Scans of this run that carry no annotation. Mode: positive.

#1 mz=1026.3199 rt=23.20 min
mz,intensity
977.3033,999
976.6586,278
755.2000,54
681.1528,32
237.0730,109

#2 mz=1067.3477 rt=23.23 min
mz,intensity
1013.3050,22
1011.5998,999
955.5685,165

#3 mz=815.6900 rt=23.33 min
mz,intensity
797.7503,232
796.7773,34
186.0332,47
185.0612,172
184.0509,999

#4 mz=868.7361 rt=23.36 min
mz,intensity
792.6748,53
630.6201,175
614.6266,33
612.6105,94
600.6121,23
282.2802,101
264.2695,999
252.2695,81
184.0740,504

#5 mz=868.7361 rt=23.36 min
mz,intensity
810.5622,650
792.6520,999
648.6082,93
630.5876,118

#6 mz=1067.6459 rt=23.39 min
mz,intensity
1011.5851,117
955.5207,999
899.4591,216
843.3970,32

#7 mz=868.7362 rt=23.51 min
mz,intensity
792.6759,35
630.6205,165
614.6221,28
612.6091,76
600.6105,26
368.3885,21
280.2646,115
264.2694,58
262.2538,999
250.2536,85
184.0739,229

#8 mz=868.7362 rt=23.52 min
mz,intensity
868.7451,295
811.6311,21
810.6669,663
793.4299,22
792.7416,999
648.6926,99
630.6730,112

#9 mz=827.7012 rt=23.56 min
mz,intensity
809.7396,243
797.9174,32
768.6600,81
767.6762,54
184.0278,999

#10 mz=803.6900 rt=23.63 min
mz,intensity
785.7266,235
186.0381,83
185.0395,235
184.0384,999

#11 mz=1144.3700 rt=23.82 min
mz,intensity
1142.3018,171
1125.7498,280
1104.2225,407
1095.6099,130
1093.6729,573
1086.8014,999
1083.7761,153
1012.6004,234
926.5557,164
910.4793,211
891.6891,174
863.5109,131
851.7167,170
847.7294,290
824.4529,153
801.2201,292
782.6308,250
775.5772,278
758.7867,254
651.5551,187
531.1999,195
464.4394,201

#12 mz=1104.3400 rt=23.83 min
mz,intensity
1055.1309,999
1053.5864,48
833.3326,30
237.0815,28

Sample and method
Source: Homo sapiens
Acquired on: LTQ Velos ETD
Run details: material: cerebrospinal fluid; clinical group: reference population, no known metabolic disease; method: LC-MS/MS lipidomics, positive mode
Title: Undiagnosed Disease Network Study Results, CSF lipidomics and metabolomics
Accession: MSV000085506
